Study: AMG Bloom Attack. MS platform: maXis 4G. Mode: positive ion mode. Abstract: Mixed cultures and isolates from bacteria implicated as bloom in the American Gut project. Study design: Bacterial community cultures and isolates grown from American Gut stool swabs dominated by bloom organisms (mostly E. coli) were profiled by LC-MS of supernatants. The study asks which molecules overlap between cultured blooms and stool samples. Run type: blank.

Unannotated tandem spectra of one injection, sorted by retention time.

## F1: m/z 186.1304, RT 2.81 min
mz|I
84.9578|118
107.0876|107
112.1182|125
145.0992|100
148.9573|114
150.9734|107
161.9763|103
163.1142|999
181.1019|103
181.1262|118

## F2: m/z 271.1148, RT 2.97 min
mz|I
101.0338|60
160.0096|116
198.9985|95
211.1449|140
247.0233|88
262.9895|74
266.0899|84
271.1156|999

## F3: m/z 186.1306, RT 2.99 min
mz|I
75.0239|147
84.9592|88
98.0000|88
127.0903|86
145.1090|123
163.1155|999
164.1189|70
180.0113|82
181.1251|104
184.0843|74

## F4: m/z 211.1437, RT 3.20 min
mz|I
84.9587|39
86.0954|140
98.0628|97
138.1264|134
154.0591|45
155.1501|61
167.0695|41
183.1422|45
185.1568|52
211.1411|999

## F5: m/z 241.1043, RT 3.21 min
mz|I
84.9636|121
95.0832|95
111.1168|117
127.0479|121
129.0650|108
149.0122|130
151.0639|130
173.0267|99
177.9925|151
241.1041|999

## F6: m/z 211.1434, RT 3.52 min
mz|I
83.9753|78
86.0914|133
114.0889|66
135.1175|69
138.1258|202
179.9166|97
184.0576|69
193.1023|64
207.0101|76
211.1409|999

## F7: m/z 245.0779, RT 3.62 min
mz|I
120.0822|141
124.0887|119
133.0040|72
141.0227|47
154.0664|83
181.9331|49
191.9871|67
193.0194|49
193.0624|56
245.0798|999

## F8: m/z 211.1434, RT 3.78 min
mz|I
80.0569|83
89.9057|86
114.0908|100
122.0846|120
153.0743|100
154.0745|106
183.1495|125
196.0773|95
201.0141|109
211.1411|999

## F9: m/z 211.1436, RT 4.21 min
mz|I
86.0938|72
98.0618|173
99.0606|63
113.0774|59
114.0920|77
131.0014|59
138.1264|96
154.0720|150
209.1315|63
211.1461|999

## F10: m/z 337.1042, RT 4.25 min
mz|I
103.0713|97
166.8629|65
174.9147|60
200.9827|77
266.8577|62
275.0499|62
321.0663|74
332.1464|65
335.1208|57
337.1024|999

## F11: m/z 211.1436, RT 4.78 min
mz|I
86.0983|582
98.0007|999
114.0896|638
117.0052|888
133.9757|611
153.0553|611
154.0685|527
171.9883|638
185.1696|555
190.9526|666

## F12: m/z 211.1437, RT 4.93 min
mz|I
84.9590|999
86.0961|711
130.9640|372
143.0796|457
152.0723|406
155.0689|406
155.1539|846
165.0922|305
166.9546|440
183.1437|559

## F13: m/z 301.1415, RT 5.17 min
mz|I
92.9020|82
111.1190|90
168.9844|86
192.9603|86
194.0186|82
205.0244|106
245.0735|110
248.0184|118
258.1207|102
301.1443|999

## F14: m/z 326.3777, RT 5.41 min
mz|I
148.9604|68
158.0485|73
175.0065|97
185.0273|68
186.2062|84
186.2185|130
215.1842|95
261.8999|119
263.8937|79
326.3811|999

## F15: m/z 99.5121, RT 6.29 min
mz|I
78.9939|118
88.0046|560
89.9467|50
96.0130|145
97.0090|999
98.0102|127

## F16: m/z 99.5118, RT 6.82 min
mz|I
74.9390|47
87.9996|71
97.0101|999
97.0346|55

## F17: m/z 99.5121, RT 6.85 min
mz|I
80.9718|97
88.0065|295
97.0084|999
98.0017|60

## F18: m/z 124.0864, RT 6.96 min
mz|I
84.0442|58
101.9498|39
106.0702|44
115.9459|53
124.0851|999

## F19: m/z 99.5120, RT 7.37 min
mz|I
88.0030|250
93.0022|196
97.0084|999
98.0071|221

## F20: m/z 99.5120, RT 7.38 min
mz|I
74.9422|90
88.0035|242
92.9465|33
97.0103|999
97.1132|102
98.0057|71

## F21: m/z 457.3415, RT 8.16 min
mz|I
94.9454|68
248.1868|59
258.1285|54
279.0041|59
289.1510|152
316.1246|54
392.7763|56
428.7668|62
451.7434|59
457.3410|999

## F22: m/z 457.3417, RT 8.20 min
mz|I
80.9421|58
107.9670|61
190.9005|75
232.9876|58
239.1171|83
369.3297|58
375.1666|83
441.3305|70
455.3686|58
457.3394|999

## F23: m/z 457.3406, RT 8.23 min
mz|I
95.0883|72
115.9642|84
263.1673|79
264.8451|64
285.7896|64
289.1454|56
302.8254|82
311.0632|56
446.0365|105
457.3412|999

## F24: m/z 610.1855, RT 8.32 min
mz|I
239.0915|168
240.0973|126
299.0616|245
327.9663|129
355.0718|999
356.0709|136
357.0670|114
402.9616|143
418.9948|163
490.0651|124

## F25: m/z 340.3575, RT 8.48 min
mz|I
77.0061|89
95.0839|69
111.1164|112
123.1165|66
161.0926|69
261.8899|59
303.3029|61
338.3047|69
338.3453|79
340.3546|999

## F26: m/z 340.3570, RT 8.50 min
mz|I
76.9318|85
100.0719|115
102.0992|178
133.9778|71
198.9951|82
261.2567|89
279.8885|74
296.9244|149
309.1556|85
340.3562|999

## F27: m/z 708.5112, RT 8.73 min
mz|I
327.0790|394
383.1410|214
439.1996|572
440.2063|159
495.2639|492
496.2679|271
551.3336|290
607.3933|379
663.4542|999
664.4578|379

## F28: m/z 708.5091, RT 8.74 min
mz|I
327.0773|321
383.1399|276
439.1986|556
495.2678|905
496.2682|245
551.3302|240
607.3915|270
608.3957|148
663.4548|999
664.4524|416

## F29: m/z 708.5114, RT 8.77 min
mz|I
327.0786|265
383.1418|167
439.2041|335
440.2033|137
495.2647|602
496.2695|188
551.3307|155
607.3885|286
663.4540|999
664.4591|453

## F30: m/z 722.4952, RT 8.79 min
mz|I
327.0748|143
383.1420|99
439.2061|231
495.2667|323
496.2719|98
607.3885|140
663.4493|350
664.4594|178
685.4355|999
686.4418|241

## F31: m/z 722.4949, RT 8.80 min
mz|I
327.0778|210
439.2019|282
495.2668|507
496.2705|149
551.3277|138
607.3951|140
663.4565|494
664.4591|243
685.4371|999
686.4357|226

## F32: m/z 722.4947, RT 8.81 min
mz|I
327.0757|92
383.1384|83
439.2019|221
495.2659|375
607.3910|186
608.3976|77
663.4530|293
664.4602|180
685.4339|999
686.4410|269

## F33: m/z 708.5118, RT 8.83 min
mz|I
327.0769|162
383.1405|114
439.2032|216
495.2646|421
496.2682|108
551.3289|101
607.3905|260
608.3922|98
663.4536|999
664.4589|444

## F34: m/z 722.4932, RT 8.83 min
mz|I
327.0785|187
439.2056|210
495.2661|407
496.2704|133
551.3315|97
607.3915|182
663.4526|633
664.4548|205
685.4356|999
686.4410|298

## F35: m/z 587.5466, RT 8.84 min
mz|I
183.9704|69
188.0874|69
190.8999|76
243.1732|87
247.1414|74
257.0774|58
284.8123|58
301.2892|79
368.8126|58
587.5504|999

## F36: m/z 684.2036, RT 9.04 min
mz|I
167.0584|643
221.0836|230
285.0077|345
299.0603|476
355.0677|528
359.0223|252
418.9933|222
429.0856|999
430.0850|400
684.2014|219

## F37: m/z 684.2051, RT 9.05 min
mz|I
149.0449|934
167.0544|364
225.0439|266
239.0946|583
299.0526|439
355.0726|378
356.0664|369
359.0268|943
429.0853|999
684.2041|397

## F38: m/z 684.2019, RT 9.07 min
mz|I
149.0431|283
167.0558|356
225.0438|534
239.0965|518
299.0590|433
359.0319|570
429.0933|999
430.0905|720
431.0870|344
684.1979|291

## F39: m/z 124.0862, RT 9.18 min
mz|I
83.0607|34
124.0863|999

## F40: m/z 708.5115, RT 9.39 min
mz|I
251.0430|266
327.0786|389
439.2013|534
495.2648|708
496.2730|290
551.3311|222
607.3853|177
663.4548|999
664.4492|353
708.5121|155

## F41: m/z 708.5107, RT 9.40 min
mz|I
327.0769|129
383.1405|98
439.2022|238
495.2647|284
496.2684|159
551.3268|100
607.3931|243
608.3939|90
663.4545|999
664.4568|406

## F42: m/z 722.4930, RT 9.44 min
mz|I
327.0781|178
383.1422|112
439.2022|234
495.2663|460
496.2643|91
607.3907|122
663.4525|436
664.4544|152
685.4350|999
686.4410|304

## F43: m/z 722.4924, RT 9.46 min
mz|I
327.0759|167
383.1393|122
439.2021|222
495.2647|375
496.2704|127
607.3916|197
663.4557|479
664.4575|199
685.4360|999
686.4407|297

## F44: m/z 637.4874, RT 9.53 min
mz|I
309.3218|135
310.3095|468
311.3167|112
313.1859|281
314.1915|211
397.2688|239
593.5945|95
593.6224|99
634.5509|130
637.4848|999

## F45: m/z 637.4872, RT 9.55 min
mz|I
263.1853|43
310.3100|265
311.3147|142
313.1807|136
397.2712|183
519.2482|44
593.5987|101
594.5914|78
634.5462|68
637.4850|999

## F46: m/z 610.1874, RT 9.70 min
mz|I
239.0958|321
282.2798|997
283.2755|280
299.0659|299
310.3107|999
311.3200|231
355.0725|680
356.0775|234
565.5684|774
566.5654|299

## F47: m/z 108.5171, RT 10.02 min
mz|I
78.9981|150
84.0009|186
87.0044|513
88.0029|844
92.9809|104
93.9585|104
96.0082|926
97.0100|999
98.0089|422
106.0128|795

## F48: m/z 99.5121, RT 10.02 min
mz|I
88.0049|298
89.0026|61
92.9433|33
97.0086|999
98.0068|161

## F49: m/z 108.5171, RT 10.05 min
mz|I
77.9999|45
86.0085|95
86.0247|35
87.0041|643
88.0041|63
95.0121|108
96.0088|999
97.0090|132
105.0151|201
106.0147|106

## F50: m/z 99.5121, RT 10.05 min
mz|I
78.9985|72
87.0039|434
88.0041|290
88.9865|53
88.9998|56
90.9441|96
91.9979|41
96.0104|428
97.0096|999
98.0073|178

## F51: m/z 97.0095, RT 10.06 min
mz|I
86.0059|140
87.0048|999
90.9443|185
95.0104|185

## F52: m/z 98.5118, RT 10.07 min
mz|I
77.9982|70
86.0062|56
87.0040|999
88.0056|55
88.0228|38
95.0108|43
96.0093|937
97.0086|260

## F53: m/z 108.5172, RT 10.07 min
mz|I
77.9990|31
86.0056|67
87.0041|866
95.0111|108
96.0091|999
97.0096|46
99.0136|20
99.9492|25
105.0151|133

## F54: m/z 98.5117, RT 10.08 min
mz|I
78.0009|26
86.0061|43
87.0039|999
90.9425|51
95.0123|63
96.0086|954
97.0089|141

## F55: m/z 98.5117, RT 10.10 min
mz|I
77.9980|29
86.0043|42
87.0039|826
88.0033|34
90.9494|22
95.0109|21
96.0085|999
97.0089|66

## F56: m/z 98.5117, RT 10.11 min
mz|I
77.9993|49
86.0079|25
87.0041|999
88.0048|30
90.9494|30
95.0137|34
96.0087|978
97.0083|28

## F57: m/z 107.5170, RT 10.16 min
mz|I
75.0257|85
77.9976|182
86.0044|755
87.0043|999
88.9302|179
95.0096|465
96.0093|651
97.0096|81
98.0162|98
104.0175|146

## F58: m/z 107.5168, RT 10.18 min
mz|I
82.9343|69
84.0198|131
86.0060|999
87.0050|875
88.9531|112
90.9467|79
93.0207|72
95.0123|272
96.0082|724
98.0132|91

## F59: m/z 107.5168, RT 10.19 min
mz|I
77.0026|85
77.9981|224
86.0054|999
87.0042|706
89.9367|76
90.9093|76
95.0113|775
96.0084|649
98.0158|88
104.0139|183

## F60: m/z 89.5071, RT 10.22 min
mz|I
77.9970|51
86.0063|75
87.0041|999

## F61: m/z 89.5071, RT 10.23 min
mz|I
77.9999|40
86.0063|25
87.0037|999

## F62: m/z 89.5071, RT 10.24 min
mz|I
77.9988|78
86.0043|36
87.0037|999

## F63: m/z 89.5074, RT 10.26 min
mz|I
77.9987|42
86.0061|46
87.0037|999

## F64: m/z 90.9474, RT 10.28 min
mz|I
77.0198|160
79.0178|131
87.0034|999
88.0038|591
88.0240|441
88.0933|136
88.9854|117
89.0019|160
90.9459|506

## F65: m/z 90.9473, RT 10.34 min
mz|I
78.0025|231
87.0036|394
88.0097|251
88.0240|285
90.9471|999

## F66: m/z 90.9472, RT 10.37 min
mz|I
87.0031|795
88.0042|505
88.0222|999
90.9456|578

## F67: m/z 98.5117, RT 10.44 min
mz|I
77.0113|46
77.9956|63
85.9894|55
86.0081|113
87.0026|613
90.9486|38
92.0139|44
95.0148|76
95.9864|59
96.0077|999

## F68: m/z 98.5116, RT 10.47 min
mz|I
87.0037|999
88.0055|140
90.9471|33
92.9996|74
96.0083|631

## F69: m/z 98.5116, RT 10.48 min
mz|I
77.9992|153
83.9885|46
86.0067|63
87.0037|999
89.9600|37
90.9466|139
95.0151|67
96.0087|813

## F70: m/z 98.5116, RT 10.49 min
mz|I
86.0078|71
87.0044|999
96.0108|471

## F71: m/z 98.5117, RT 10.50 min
mz|I
77.9997|125
86.0059|52
87.0038|817
87.9512|44
88.9476|64
89.9409|57
90.9502|47
95.0087|106
96.0087|999

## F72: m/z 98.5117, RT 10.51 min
mz|I
74.9361|34
77.9984|35
80.9705|37
86.0092|79
86.8958|30
87.0044|802
87.0537|21
90.9470|73
95.0118|61
96.0086|999

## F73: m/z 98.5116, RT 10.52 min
mz|I
77.9983|67
86.0070|31
87.0044|999
87.0583|28
87.1000|52
88.0030|74
90.9471|36
95.0140|52
96.0088|955
97.0098|81

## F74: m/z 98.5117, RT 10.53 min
mz|I
78.0014|47
86.0042|66
87.0030|999
87.0640|24
89.0140|52
90.9478|58
95.0139|87
96.0095|979

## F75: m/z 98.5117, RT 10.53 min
mz|I
77.9977|68
86.0069|152
86.1100|30
87.0044|718
88.0069|33
90.9490|72
96.0092|999

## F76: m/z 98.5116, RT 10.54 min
mz|I
78.0004|92
79.0200|39
86.0059|74
87.0042|999
87.9928|41
90.9478|31
95.0146|42
96.0085|939
97.0074|23

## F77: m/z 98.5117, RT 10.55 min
mz|I
86.0072|35
87.0037|999
88.0269|29
90.9446|42
95.0127|31
96.0091|819
97.0081|21

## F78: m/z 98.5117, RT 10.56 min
mz|I
84.9593|43
87.0042|991
93.0095|37
96.0083|999
96.9931|45

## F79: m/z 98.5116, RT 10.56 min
mz|I
77.9991|70
81.9383|50
87.0046|999
88.0053|57
90.9495|49
93.9894|40
95.0038|52
96.0086|941
96.9897|45
97.0107|70

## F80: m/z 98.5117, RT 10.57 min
mz|I
87.0032|781
87.1239|41
87.9996|48
88.0213|36
89.8878|41
90.9481|63
95.0103|76
96.0091|999

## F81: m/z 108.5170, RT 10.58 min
mz|I
77.9998|93
87.0034|846
95.0114|52
96.0082|999
99.0135|34
99.9460|38
105.0146|139

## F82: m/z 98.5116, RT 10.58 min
mz|I
77.9997|75
86.8978|55
87.0031|999
88.0033|65
88.9550|75
96.0088|632

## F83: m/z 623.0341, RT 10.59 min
mz|I
125.9893|408
245.9360|568
246.9210|552
247.9310|477
331.9491|308
393.9695|341
413.9831|290
540.0067|719
558.0191|323
623.0312|999

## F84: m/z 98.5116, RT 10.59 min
mz|I
86.0068|108
87.0040|999
88.0049|166
90.9481|79
94.0118|166
95.9899|124
96.0084|713

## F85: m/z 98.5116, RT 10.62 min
mz|I
86.0081|139
87.0041|999
96.0070|634
97.0092|139

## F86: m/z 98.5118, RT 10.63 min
mz|I
86.9081|58
86.9598|61
87.0046|999
88.0036|49
96.0092|210

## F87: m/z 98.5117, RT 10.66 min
mz|I
77.9971|95
86.0020|57
87.0042|501
96.0097|999

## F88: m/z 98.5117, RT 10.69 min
mz|I
77.9977|206
86.0061|81
87.0033|281
90.9442|59
95.0121|109
96.0096|999
97.0065|87

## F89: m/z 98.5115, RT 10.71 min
mz|I
86.0049|136
87.0037|999
90.9468|215
96.0101|430

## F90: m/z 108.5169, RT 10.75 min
mz|I
87.0040|507
90.9461|127
95.0059|131
96.0100|999
97.9690|42

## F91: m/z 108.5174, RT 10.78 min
mz|I
86.0078|51
87.0030|572
95.0125|172
95.9842|63
96.0101|999
96.1004|31
97.0072|23
99.0195|92
104.0159|63
105.0135|114

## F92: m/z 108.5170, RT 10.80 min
mz|I
86.0051|156
86.8699|106
87.0044|348
95.0130|54
96.0100|999
97.0096|75
98.0163|83
105.0144|93

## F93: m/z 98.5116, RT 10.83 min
mz|I
87.0039|999
90.9475|114
95.0102|406
96.0088|420
96.0240|160
97.0040|173

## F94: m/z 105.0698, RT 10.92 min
mz|I
103.0563|203
105.0699|999

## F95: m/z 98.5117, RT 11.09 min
mz|I
86.0033|98
86.9313|65
87.0038|193
87.1202|56
90.9440|68
96.0100|999
97.0100|65

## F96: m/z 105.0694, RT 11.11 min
mz|I
95.5153|151
103.0374|50
105.0706|999

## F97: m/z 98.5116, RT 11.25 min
mz|I
77.9991|78
87.0039|828
88.0068|84
95.0006|99
95.1279|43
96.0105|999

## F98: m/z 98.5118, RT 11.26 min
mz|I
82.9958|74
87.0045|999
90.9489|61
94.0084|102
96.0084|637

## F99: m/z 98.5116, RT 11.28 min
mz|I
86.0071|157
87.0041|553
95.0102|60
96.0081|999

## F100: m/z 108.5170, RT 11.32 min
mz|I
85.9984|55
87.0033|748
95.0103|89
96.0097|999
105.0158|105

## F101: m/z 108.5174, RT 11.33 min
mz|I
86.0031|78
87.0051|838
87.9894|87
90.9022|55
92.0469|58
94.0108|71
95.0080|64
96.0096|999
99.0127|62
105.0164|85

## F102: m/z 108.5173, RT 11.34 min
mz|I
78.0010|80
81.9332|54
86.0060|320
87.0042|608
95.0119|163
96.0095|999
97.9498|58
104.0170|71

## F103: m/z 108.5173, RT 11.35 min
mz|I
86.0054|112
87.0041|909
87.1227|47
95.0114|135
96.0082|999
98.9713|32
99.0202|102
105.0147|405
105.9324|47

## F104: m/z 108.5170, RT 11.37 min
mz|I
78.0016|129
80.0561|68
86.0071|109
87.0047|999
94.9946|59
96.0080|877
96.0740|61
96.1159|52
96.1339|70
105.0133|264

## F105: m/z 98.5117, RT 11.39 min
mz|I
87.0038|999
87.0740|40
87.1196|60
96.0123|218

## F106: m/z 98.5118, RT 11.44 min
mz|I
77.9997|142
87.0030|943
90.9475|155
95.0151|172
96.0094|999

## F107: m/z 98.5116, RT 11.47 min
mz|I
87.0051|999
90.9476|93
95.0111|72
96.0084|906
97.0084|48

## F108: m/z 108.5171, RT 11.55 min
mz|I
78.0031|69
86.0073|238
87.0033|614
88.0044|171
90.9022|67
96.0089|999
97.0096|83
99.9461|77
105.0122|251
107.0037|75

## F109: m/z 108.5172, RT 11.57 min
mz|I
77.9951|134
85.0083|127
86.0066|85
87.0021|745
87.9990|95
95.0120|357
95.9862|74
96.0075|999
97.0090|88
105.0145|519

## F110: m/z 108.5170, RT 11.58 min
mz|I
77.9979|71
86.0047|124
87.0031|811
89.9070|50
89.9497|64
95.0103|85
96.0101|999
96.1090|120
105.0144|209

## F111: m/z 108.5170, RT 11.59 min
mz|I
87.0046|571
87.0499|45
88.0064|140
96.0098|999
97.0116|71
104.9765|40
105.0147|174
105.0874|36
106.0164|78

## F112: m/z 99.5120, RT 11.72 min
mz|I
87.0037|727
88.0035|369
90.9436|78
96.0112|271
97.0095|999

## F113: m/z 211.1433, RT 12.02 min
mz|I
86.0959|92
135.0911|110
148.9320|73
168.0570|82
183.1415|73
211.1396|999

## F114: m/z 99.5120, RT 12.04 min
mz|I
88.0056|281
89.0034|47
96.0066|163
97.0084|999
98.0002|69

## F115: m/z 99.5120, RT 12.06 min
mz|I
78.9995|40
88.0036|365
89.0073|35
92.9475|27
93.0023|29
97.0093|999
98.0072|195

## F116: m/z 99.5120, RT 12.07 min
mz|I
87.0068|38
88.0042|346
89.0031|48
92.9452|38
94.9434|20
97.0093|999
98.0065|246

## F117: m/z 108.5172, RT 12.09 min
mz|I
85.0040|313
86.0071|245
87.0054|382
88.0064|999
96.0094|215
97.0074|578
98.0108|970
105.0117|490
106.0129|793

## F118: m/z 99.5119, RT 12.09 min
mz|I
79.9981|48
83.9943|48
88.0028|596
92.9451|63
97.0100|999
97.0354|32
98.0074|126
